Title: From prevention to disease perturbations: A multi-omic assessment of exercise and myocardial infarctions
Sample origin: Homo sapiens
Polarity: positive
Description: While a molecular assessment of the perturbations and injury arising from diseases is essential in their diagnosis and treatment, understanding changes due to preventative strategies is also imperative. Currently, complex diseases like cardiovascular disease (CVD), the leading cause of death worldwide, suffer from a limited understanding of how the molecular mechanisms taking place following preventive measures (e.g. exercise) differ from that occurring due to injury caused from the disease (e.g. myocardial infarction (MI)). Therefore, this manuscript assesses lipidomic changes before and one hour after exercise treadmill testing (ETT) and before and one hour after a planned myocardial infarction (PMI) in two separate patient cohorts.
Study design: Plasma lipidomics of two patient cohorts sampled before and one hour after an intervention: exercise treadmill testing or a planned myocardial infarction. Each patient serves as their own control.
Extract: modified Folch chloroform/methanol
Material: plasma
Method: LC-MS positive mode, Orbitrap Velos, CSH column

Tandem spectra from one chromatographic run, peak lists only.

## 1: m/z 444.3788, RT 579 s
128.9539 319
145.1047 268
164.9180 218
185.1530 999
279.8365 138
300.1470 203
301.1436 158
324.3251 248
325.3283 333
416.3081 237

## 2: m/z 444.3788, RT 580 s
185.2023 508
324.3888 591
359.0390 565
362.9483 281
384.2359 485
386.0274 212
386.9507 268
416.4525 403
426.2552 999
427.1480 462

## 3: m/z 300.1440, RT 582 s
168.1227 86
199.0825 75
215.1117 64
240.0074 310
264.0828 71
270.1476 116
271.2651 601
272.3347 624
282.3003 999
283.3134 536

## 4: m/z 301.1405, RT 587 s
245.0779 12
301.1415 999

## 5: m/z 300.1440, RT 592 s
199.0416 45
215.1726 32
240.1232 107
240.8488 79
242.0248 87
254.2780 58
268.2953 74
272.2793 325
282.2187 999
283.0294 225

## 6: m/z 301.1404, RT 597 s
106.0650 6
245.0786 10
301.1415 999

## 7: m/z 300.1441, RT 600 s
173.2099 61
199.1146 160
225.1101 92
226.0769 76
240.0837 112
258.1497 86
259.2246 64
268.3253 269
282.2291 999
283.2154 406

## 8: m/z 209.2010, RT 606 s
139.0177 103
148.9850 999
153.0898 28
163.1110 23
166.9504 553
191.0155 884

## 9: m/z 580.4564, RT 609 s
221.0920 63
237.0853 307
265.0685 999
270.1986 30
304.2779 87
321.1335 184
523.3377 34
524.3864 211
561.5240 29
562.4078 61

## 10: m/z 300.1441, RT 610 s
117.1519 97
199.1204 65
240.1354 130
241.8119 238
254.2722 141
256.1425 64
271.2376 281
272.2884 483
282.3324 999
283.2534 458

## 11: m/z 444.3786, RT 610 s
128.9538 156
145.1036 84
164.9212 96
185.1534 999
270.2789 484
271.2818 373
300.1454 122
324.3266 91
325.3303 169
342.2988 84

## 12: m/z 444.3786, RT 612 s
185.1715 999
271.2108 584
311.2129 323
324.3311 316
325.3316 451
384.0007 229
384.9235 267
386.0299 247
426.2577 831
427.3475 315

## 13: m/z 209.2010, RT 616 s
139.1254 130
149.0608 999
167.0552 477
182.2299 203
191.0408 882

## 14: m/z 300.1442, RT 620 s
168.0670 52
195.2474 84
199.0861 49
214.9222 93
240.0157 199
241.0067 44
242.0423 48
272.3062 138
282.1841 999
283.2987 123

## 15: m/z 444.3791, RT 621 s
185.1592 999
288.3280 22
311.3569 52
325.3457 24
359.0640 53
363.0094 34
384.1117 23
385.2186 23
386.1135 39
426.4948 54

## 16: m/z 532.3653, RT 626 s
396.3073 784
446.9850 404
471.9642 496
472.8755 286
486.3485 957
495.5043 298
496.4265 379
513.4104 627
514.3914 999
515.3857 815

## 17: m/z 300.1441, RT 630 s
149.0457 22
240.0177 53
242.1486 27
254.7225 32
255.8113 36
264.1078 21
272.3178 75
282.2628 999
283.1872 136

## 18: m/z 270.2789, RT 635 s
124.0519 111
153.1355 178
210.0532 162
211.1545 324
213.0555 119
228.2205 92
234.2032 148
252.1787 999
253.1716 343
253.7750 78

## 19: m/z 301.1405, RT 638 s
240.2172 76
240.9468 40
243.1042 67
245.1981 63
255.1983 53
258.9480 38
268.2894 999
272.2910 112
282.2921 97
283.1321 158

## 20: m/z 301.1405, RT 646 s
152.9743 70
171.0002 177
240.1244 83
241.0714 120
245.0538 497
268.2422 999
269.2036 331
272.2888 168
282.1972 372
283.1579 370

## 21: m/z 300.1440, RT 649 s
129.0222 130
199.2441 490
239.9271 466
242.1262 289
257.9961 255
268.3201 471
272.3315 958
281.2810 316
282.2778 967
283.1989 999

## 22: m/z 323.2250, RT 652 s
179.1842 93
203.0461 60
217.2174 73
263.2876 84
265.0052 180
279.1142 65
281.9897 61
287.0954 93
305.1310 999
306.0645 179

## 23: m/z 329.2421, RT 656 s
186.0652 224
247.0667 143
251.0992 230
253.0286 891
255.2353 253
269.1063 345
270.8344 238
283.3442 179
293.0786 184
311.1860 999

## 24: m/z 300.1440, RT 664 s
156.1611 110
237.2165 142
240.0888 999
245.1521 273
255.9610 105
258.3029 153
264.1172 131
282.2894 692
283.2288 870
298.1004 140

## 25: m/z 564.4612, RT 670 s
270.3067 999
271.2374 20
288.3453 33
321.2148 246
546.4430 465
547.3839 91

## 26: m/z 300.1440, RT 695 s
214.8931 316
237.1486 135
240.0686 608
242.1717 182
243.2192 270
264.9594 321
272.1712 411
281.2460 240
282.1768 926
283.2711 999

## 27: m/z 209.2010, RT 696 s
139.1265 145
149.0284 999
167.0127 525
182.1838 128
191.0399 839

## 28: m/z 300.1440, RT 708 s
214.1454 103
239.9789 219
241.9464 210
244.1618 84
255.1518 74
258.0811 68
259.1064 96
281.2961 110
282.3300 999
283.3104 229

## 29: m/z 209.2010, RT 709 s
139.0782 131
149.0202 999
167.0012 582
190.9954 927

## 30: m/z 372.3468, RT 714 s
129.0699 676
270.3084 999
372.3522 535

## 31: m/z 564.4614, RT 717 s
270.3039 499
271.1462 11
321.2165 120
382.2553 18
546.4708 202
547.3370 13
564.4566 999

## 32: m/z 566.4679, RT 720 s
270.2797 608
271.2828 638
272.2862 68
321.2068 156
322.2101 198
323.2127 30
547.4570 158
548.4599 39
564.4615 85
566.4691 999

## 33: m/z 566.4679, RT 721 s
321.3678 266
322.3350 330
547.5455 999
548.5251 114

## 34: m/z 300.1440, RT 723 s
212.1527 171
215.0410 169
239.2088 109
240.0950 671
241.1080 139
242.0457 154
254.1533 151
272.2505 733
282.3089 999
283.2177 562

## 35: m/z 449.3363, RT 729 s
142.1330 283
389.0964 538
390.9604 619
391.9825 272
393.1232 375
417.3827 262
431.4149 987
432.2029 367
433.0337 246
449.3414 999

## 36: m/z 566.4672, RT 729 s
270.2794 559
271.2826 601
272.2861 46
321.2063 148
322.2097 205
547.4561 165
548.4598 35
566.4686 999

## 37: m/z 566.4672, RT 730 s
270.3355 958
271.2966 999
321.2049 185
322.2156 257
547.4444 687
548.4458 197

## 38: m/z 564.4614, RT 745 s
270.2887 553
271.2639 14
321.1599 171
382.2452 24
508.4007 20
546.4120 267
547.3607 31
564.4621 999

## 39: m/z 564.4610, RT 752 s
270.2870 999
321.2135 287
382.2747 50
546.4772 439

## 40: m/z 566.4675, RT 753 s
270.2796 493
271.2827 525
272.2859 52
321.2065 160
322.2100 208
323.2124 30
383.2627 44
547.4566 148
548.4595 35
566.4689 999

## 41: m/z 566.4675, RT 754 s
271.3029 999
272.2930 70
321.2535 237
322.2166 305
323.1721 38
383.2529 53
547.4612 750
548.4228 145

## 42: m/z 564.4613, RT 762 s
270.2831 999
321.2150 272
382.2819 41
506.4564 26
508.4397 201
518.5477 25
546.4160 485
547.4008 143

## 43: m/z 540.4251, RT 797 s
270.2901 999
297.1375 129
327.1728 22
522.3862 32
523.3610 62
540.4330 255

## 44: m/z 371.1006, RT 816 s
149.0447 63
266.9989 969
268.9782 39
281.0511 148
285.0095 933
299.0616 60
339.0389 47
355.0698 999

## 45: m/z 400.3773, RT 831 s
129.0878 412
298.3447 999
400.3824 707

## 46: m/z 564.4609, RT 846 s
237.1320 28
265.1651 78
270.3330 981
288.2684 26
507.6030 167
508.4123 999
509.1801 24
536.4664 44
546.4785 221

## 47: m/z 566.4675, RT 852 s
265.1433 143
266.1468 106
270.2790 969
271.2822 999
451.3244 97
508.3959 255
509.4020 732
510.4051 95
547.4553 129
566.4683 895

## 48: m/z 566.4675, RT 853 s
265.1083 61
266.1612 62
270.2634 601
271.2486 709
272.2431 73
508.3810 246
509.3775 999
510.3455 209
547.4238 271
548.4362 90

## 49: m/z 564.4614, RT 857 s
237.1370 53
265.0967 119
270.2701 999
382.3546 23
507.5055 128
508.4415 874
509.4284 29
536.5595 46
546.4607 304
547.4244 87

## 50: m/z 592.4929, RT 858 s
298.3283 999
299.2213 46
321.2219 191
574.5171 360
575.5031 32

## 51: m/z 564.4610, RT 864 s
221.0858 28
265.1842 127
270.2672 999
270.9948 22
321.2241 21
507.4472 35
508.4005 315
546.4640 192
564.4652 763

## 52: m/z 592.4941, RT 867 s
298.3183 999
299.3237 35
321.2394 192
574.5098 385
575.4988 35

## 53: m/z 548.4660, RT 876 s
219.1927 181
270.2936 999
305.1753 90
394.4370 21
492.4415 94
530.3962 82
548.4604 664

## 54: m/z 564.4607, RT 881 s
237.1708 49
265.1461 117
270.2791 999
270.8998 23
288.2910 22
507.5947 145
508.4170 735
536.4816 48
546.4453 300

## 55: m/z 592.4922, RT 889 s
265.1805 10
298.3213 468
299.3167 12
321.2218 117
382.2603 18
574.5065 193
575.4851 13
592.4919 999

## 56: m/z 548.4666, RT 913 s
219.1584 262
270.2702 999
305.1568 124
492.4008 87
530.3828 38

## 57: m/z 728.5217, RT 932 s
184.0694 999
547.4625 23
565.6290 21
625.3673 22
668.5326 25
669.4611 26
710.5654 46
711.5599 132
728.5155 523

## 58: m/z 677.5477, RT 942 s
124.9998 23
184.0734 999
185.0769 255
186.0776 104

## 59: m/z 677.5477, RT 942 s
184.0425 999
185.0770 221
186.0461 38
658.5937 111
659.5982 42

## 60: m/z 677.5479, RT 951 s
184.0732 999
185.0767 275
186.0774 107

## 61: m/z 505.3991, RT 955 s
254.2326 91
277.2013 125
335.1797 87
393.2975 156
445.0521 96
447.1318 133
486.5148 65
487.5280 386
495.7206 70
497.0037 999

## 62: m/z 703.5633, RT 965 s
184.0261 999
185.0187 182
684.5760 146
685.5695 28

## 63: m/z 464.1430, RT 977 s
147.0659 78
149.0452 131
151.0406 66
236.2372 102
341.0174 185
342.0197 146
343.0149 999
359.0277 61
361.0259 434
431.0893 154

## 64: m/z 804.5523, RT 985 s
184.0047 999
221.9212 29
703.3789 32
744.4308 129
745.4279 100

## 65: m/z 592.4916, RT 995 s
237.2289 25
265.0995 70
298.2769 999
298.9865 34
316.2958 24
478.3390 20
535.6682 178
536.4063 935
564.4594 42
574.4374 218

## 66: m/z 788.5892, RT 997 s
184.1225 999
502.3002 107
526.3473 75
605.4270 125
647.6479 157
729.5952 432
730.5945 814
752.4837 76
770.7560 180
771.6243 195

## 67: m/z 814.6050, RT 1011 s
124.9993 37
128.8813 27
146.9814 99
184.0732 999
411.8351 26
417.2936 26
598.2285 26
609.4863 54
631.4681 352
727.7468 26

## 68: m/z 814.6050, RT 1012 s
184.1013 81
631.5621 124
754.9037 85
755.5353 999
756.6181 719
782.5818 28
796.5416 63
797.7591 22

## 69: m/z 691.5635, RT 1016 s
184.0732 999
185.0766 259
186.0774 102

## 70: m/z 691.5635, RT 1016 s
184.0260 999
184.9933 214
186.0170 33
672.5245 124
673.5238 47

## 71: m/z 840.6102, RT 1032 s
184.0583 677
603.5618 36
627.6240 106
657.5148 200
778.8752 37
780.3896 63
781.4634 999
782.5583 712
802.6180 519
803.6433 94

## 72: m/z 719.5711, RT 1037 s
184.0414 999
595.4025 132
701.5027 168

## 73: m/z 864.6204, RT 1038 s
146.9815 479
184.0729 540
502.3286 999
584.3207 179
596.4730 449
599.5019 162
621.4839 497
720.4651 266
745.4736 279
804.5414 324

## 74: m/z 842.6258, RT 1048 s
104.1067 84
146.9814 279
184.0733 999
185.0752 82
502.3295 396
599.5018 115
621.4855 135
659.3985 131
742.6619 69
820.5283 132

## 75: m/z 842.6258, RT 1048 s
502.3827 129
600.2708 174
659.3826 293
757.6287 387
783.5145 419
784.5919 532
804.5492 999
805.6586 292
806.6403 161
828.6664 114

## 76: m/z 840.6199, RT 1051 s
130.9760 50
146.9816 141
184.0731 999
212.9242 54
414.3358 56
502.3301 130
514.0611 56
657.4830 207
670.3538 76
728.5512 47

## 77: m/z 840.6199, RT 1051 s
183.9985 87
502.4246 85
655.5627 129
657.4589 168
780.8877 103
781.5280 543
782.6271 999
804.6655 152
805.7184 105
808.6592 111

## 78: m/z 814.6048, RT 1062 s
184.0296 175
500.3242 39
629.6407 91
631.3919 50
673.6797 115
755.4736 189
756.6221 999
778.5516 53
779.5582 50
796.6805 108

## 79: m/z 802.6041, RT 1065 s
124.9997 34
146.9816 262
184.0731 999
185.0768 111
186.0774 29
313.2760 31
502.3299 37
597.4860 79
619.4669 661
743.4557 96

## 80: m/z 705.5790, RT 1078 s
184.0543 999
185.0372 226
186.0700 42
686.5860 116
687.5751 56

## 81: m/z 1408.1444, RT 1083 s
703.7717 898
704.6316 999
705.5674 190
706.5424 42
718.6791 37
886.2444 54
887.0000 599
887.7733 583
888.6694 160
889.6312 42

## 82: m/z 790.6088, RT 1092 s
184.0275 999
262.2940 36
524.3304 56
526.3910 38
610.6283 132
628.7007 41
649.5784 89
732.6398 379

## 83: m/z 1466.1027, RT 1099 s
732.7001 999
733.5286 838
734.4158 189
746.5732 121
747.5435 136
748.5412 27
915.5945 48
916.5796 63
1405.9718 40

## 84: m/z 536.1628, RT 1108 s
147.0658 235
149.0450 376
221.0846 130
223.0639 81
281.0513 999
299.0620 407
326.9662 190
341.0181 152
344.9768 141
415.0372 281

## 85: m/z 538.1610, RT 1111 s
281.0271 92
282.0493 55
283.0334 126
301.0955 22
504.3624 62
505.0770 426
520.3584 132
521.0980 999

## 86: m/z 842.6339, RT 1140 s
101.9177 29
146.9816 166
177.1717 25
184.0730 999
238.2088 24
364.0281 25
637.5201 95
659.4992 530
706.7944 24
783.4846 57

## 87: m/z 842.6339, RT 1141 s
184.0627 46
659.4456 126
783.4608 883
784.5508 999

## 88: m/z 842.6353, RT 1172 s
184.0833 106
385.3549 30
458.2594 184
659.5440 27
701.5609 23
782.5618 35
783.4872 195
784.5453 999
824.4507 27

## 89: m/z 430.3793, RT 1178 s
163.1321 88
164.0703 560
165.0654 999
166.0551 93
205.0706 588
219.1070 61
387.2968 155
401.3262 87
411.3698 117
412.3405 57

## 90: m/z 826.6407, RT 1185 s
184.1113 735
464.3719 110
685.5308 84
766.0696 65
766.8588 154
767.6097 999
768.6465 765
797.4758 91
808.6396 79
826.6453 167

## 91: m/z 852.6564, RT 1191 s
124.9988 49
184.0731 999
185.0769 120
191.1135 44
253.8465 46
540.1080 45
554.4672 49
570.4257 46
669.6099 51
820.8165 54

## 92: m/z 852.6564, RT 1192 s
184.0688 243
464.4598 118
669.5360 99
791.5604 96
792.4519 142
793.4737 834
794.6326 999
816.5181 110
817.4915 104
835.4432 111

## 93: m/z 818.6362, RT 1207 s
184.0601 519
458.3430 27
758.6489 66
759.5999 179
760.6721 999

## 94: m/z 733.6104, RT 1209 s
184.0238 999
185.0535 163
186.0821 25
714.5568 119
715.5960 44

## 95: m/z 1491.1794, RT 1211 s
713.6169 21
731.6454 583
732.6121 185
745.6465 35
760.6495 858
761.5917 289
774.6633 91
775.6582 36
943.7124 999
944.6517 374

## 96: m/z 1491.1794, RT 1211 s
713.6652 25
731.6273 568
745.6525 31
760.6180 871
761.5509 26
774.6523 96
943.6650 999
944.5042 41

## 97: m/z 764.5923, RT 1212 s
124.9996 45
184.0731 999
185.0766 413
186.0774 459
187.0809 104

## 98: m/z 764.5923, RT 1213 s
184.0428 999
185.0390 526
186.0461 547
187.0402 158
188.0802 23

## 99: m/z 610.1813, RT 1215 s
147.0657 96
149.0449 147
221.0844 382
266.9991 218
281.0512 284
285.0096 215
299.0618 109
355.0701 999
400.9847 204
415.0368 101

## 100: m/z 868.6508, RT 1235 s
502.2767 48
584.3160 22
808.6041 87
809.4692 102
810.5622 999

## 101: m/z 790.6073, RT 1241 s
124.9996 42
184.0733 999
185.0768 404
186.0776 435
187.0812 87

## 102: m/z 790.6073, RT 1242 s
184.0437 999
185.0167 452
186.0383 480
187.0627 108
188.1487 25

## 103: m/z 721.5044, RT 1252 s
184.1585 999
185.1066 53
264.7751 57
280.2744 107
281.2852 118
284.3104 49
578.7241 47
580.4999 174
663.5640 450
677.5751 93

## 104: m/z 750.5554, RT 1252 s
146.9819 117
184.0732 999
185.0766 269
186.0777 68
276.3060 35
303.9472 34
387.2909 39
495.2166 37
496.2389 41
626.5179 54

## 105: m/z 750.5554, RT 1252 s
184.0604 522
359.1971 268
364.3302 455
387.3206 169
390.2957 413
392.2742 999
625.5896 250
626.5402 642
663.4791 318
732.6292 174

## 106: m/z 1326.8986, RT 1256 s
439.1624 53
495.2748 380
496.3244 173
551.3334 303
552.3434 153
607.3839 437
608.4077 343
663.4557 945
664.4677 999
665.1983 35

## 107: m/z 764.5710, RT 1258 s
184.0898 55
361.3532 86
378.2984 999
387.3088 383
390.3576 122
404.3435 509
623.6006 102
663.4494 76
746.6384 226
764.5656 112

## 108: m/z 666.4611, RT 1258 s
440.2067 91
441.2095 126
496.2695 359
497.2721 999
498.2748 938
552.3337 106
553.3349 584
554.3381 934
609.3987 96
610.4003 328

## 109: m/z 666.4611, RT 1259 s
553.3221 83
554.3038 137
608.5624 34
609.4305 315
610.3468 999
611.1044 26

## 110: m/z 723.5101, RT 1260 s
184.0559 72
186.0274 31
599.5746 75
603.5738 71
607.3688 66
608.4787 42
625.5065 366
663.4454 999
664.5270 397
705.6462 81

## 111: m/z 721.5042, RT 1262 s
184.0320 999
185.0245 333
186.0705 165
479.3232 51
481.5259 48
482.2755 38
538.6912 25
580.5914 47
597.7979 50
663.0812 99

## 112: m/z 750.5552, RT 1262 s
184.0889 310
361.4255 124
390.4144 999
392.4009 186
609.6498 117
625.7358 126
626.6506 253
663.5452 388
707.4610 86
732.6812 209

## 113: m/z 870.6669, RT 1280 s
146.9822 124
170.1893 52
184.0737 999
240.7642 52
339.6643 53
368.9765 53
502.1673 50
631.7447 51
687.5646 120
811.5588 102

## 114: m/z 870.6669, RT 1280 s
309.2471 24
490.4112 38
528.4835 26
687.5132 43
810.5681 97
811.5565 693
812.6078 999
834.5116 52
852.4993 33
870.6563 370

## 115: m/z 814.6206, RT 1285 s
184.0221 999
185.0225 216
186.0332 65
367.2579 27
530.2432 20
771.5093 100
796.6302 36
814.6167 441

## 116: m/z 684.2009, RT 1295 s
147.0655 131
149.0448 215
221.0843 398
225.0428 167
281.0511 176
341.0175 999
355.0699 456
359.0284 414
400.9844 147
429.0882 226

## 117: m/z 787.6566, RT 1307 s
184.0390 999
185.0690 244
186.1308 70
769.7739 162

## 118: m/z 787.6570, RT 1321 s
184.0484 999
185.0419 250
186.1306 78
769.6660 306
